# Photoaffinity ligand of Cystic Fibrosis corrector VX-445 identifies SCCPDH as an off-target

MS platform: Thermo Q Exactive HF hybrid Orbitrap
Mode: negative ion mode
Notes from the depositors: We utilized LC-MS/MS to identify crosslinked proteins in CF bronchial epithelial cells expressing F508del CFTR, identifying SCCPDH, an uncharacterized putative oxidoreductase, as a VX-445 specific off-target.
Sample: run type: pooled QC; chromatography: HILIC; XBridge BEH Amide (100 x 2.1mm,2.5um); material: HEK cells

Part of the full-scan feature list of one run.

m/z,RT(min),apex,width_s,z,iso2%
866.418,5.98,3.6e4,3,-,-
862.391,5.99,3.5e4,10,-,-
124.121,5.99,2.0e5,9,-,-
828.398,5.99,3.1e4,6,-,-
116.071,6.00,1.5e5,6,1,-
112.980,6.00,6.6e4,2,-,-
764.436,6.00,4.4e4,4,-,-
794.404,6.00,3.5e4,5,-,-
184.059,6.01,7.2e4,8,-,-
192.109,6.01,9.9e4,8,-,-
112.981,6.03,9.2e4,2,-,-
90.010,6.05,5.3e4,118,-,-
113.007,6.05,3.5e4,3,-,-
112.980,6.05,1.1e5,5,-,-
623.394,6.07,3.7e4,5,-,-
929.333,6.07,4.3e4,5,-,-
112.689,6.07,3.1e4,2,-,-
114.989,6.08,1.5e5,6,-,-
793.362,6.08,7.1e4,8,-,-
112.980,6.08,1.2e5,3,-,-
798.374,6.08,6.5e4,11,-,-
113.007,6.08,4.9e4,3,-,-
827.394,6.09,1.0e5,9,-,-
895.385,6.09,1.0e5,9,-,-
725.879,6.09,8.0e4,11,-,-
861.850,6.09,5.9e4,5,-,-
622.893,6.10,1.2e5,12,1,-
181.976,6.10,6.4e4,9,-,-
929.837,6.10,3.4e4,2,-,-
112.989,6.10,1.7e5,9,-,-
725.376,6.11,9.3e4,10,-,-
250.965,6.11,4.6e4,5,-,-
1030.819,6.11,1.1e5,7,-,-
691.382,6.11,7.5e4,6,2,-
894.844,6.12,2.4e5,7,1,-
996.825,6.12,1.9e5,7,-,-
963.370,6.12,8.7e4,7,-,-
827.352,6.12,6.8e4,5,2,-
521.981,6.12,4.9e4,11,-,-
1042.150,6.12,4.6e4,6,-,-
1042.501,6.12,4.5e4,2,-,-
1019.487,6.12,3.8e4,6,-,-
826.856,6.12,2.4e5,9,1,-
962.831,6.12,1.7e5,6,-,-
759.369,6.12,9.8e4,4,-,-
929.378,6.12,7.7e4,9,1,-
963.325,6.12,3.5e4,3,-,-
861.390,6.12,1.3e5,7,-,-
759.403,6.12,9.7e4,11,-,-
386.006,6.12,4.4e4,7,-,-
385.939,6.13,1.2e5,9,-,-
968.342,6.13,4.1e4,6,-,-
997.165,6.13,3.3e4,3,-,-
951.499,6.13,3.1e4,5,-,-
259.982,6.13,6.0e4,11,-,-
866.361,6.13,5.2e4,8,-,-
997.319,6.13,3.1e4,3,2,-
114.989,6.13,1.7e5,6,-,-
589.969,6.13,7.7e4,9,-,-
182.043,6.13,6.5e4,11,-,-
453.994,6.13,5.9e4,7,1,-
730.385,6.13,4.5e4,9,-,-
974.162,6.13,4.3e4,5,-,-
657.422,6.13,3.7e4,8,-,-
906.173,6.13,3.1e4,4,-,-
725.409,6.13,9.7e4,10,1,-
657.956,6.13,8.1e4,11,-,-
1031.358,6.13,5.6e4,7,-,-
1042.496,6.13,3.4e4,2,-,-
861.924,6.14,6.4e4,11,-,-
861.348,6.14,6.0e4,6,-,-
657.388,6.14,5.9e4,2,-,-
895.341,6.14,5.5e4,5,-,-
900.355,6.14,4.9e4,8,-,-
386.940,6.14,4.5e4,9,-,-
793.399,6.14,1.2e5,8,-,-
793.933,6.14,7.3e4,11,-,-
691.416,6.14,7.1e4,11,-,-
725.944,6.15,8.2e4,11,1,-
112.689,6.15,4.0e4,5,-,-
997.898,6.15,4.0e4,9,-,-
113.282,6.15,3.5e4,7,-,-
114.055,6.15,1.3e5,10,-,-
997.364,6.15,6.5e4,8,-,-
827.893,6.15,3.5e4,8,-,-
112.981,6.16,9.7e4,3,-,-
929.913,6.16,5.1e4,6,-,-
934.348,6.16,3.6e4,10,-,-
112.964,6.16,3.2e4,3,-,-
759.905,6.16,3.2e4,11,-,-
191.994,6.17,2.0e5,15,-,-
832.367,6.17,5.0e4,11,-,-
764.379,6.17,5.0e4,9,-,-
793.899,6.17,3.4e4,8,2,-
900.893,6.19,3.1e4,1,-,-
866.898,6.19,3.1e4,5,-,-
696.391,6.20,3.2e4,8,-,-
115.920,6.20,1.2e5,7,-,-
126.002,6.20,7.8e4,12,-,-
735.896,6.20,6.2e4,4,1,-
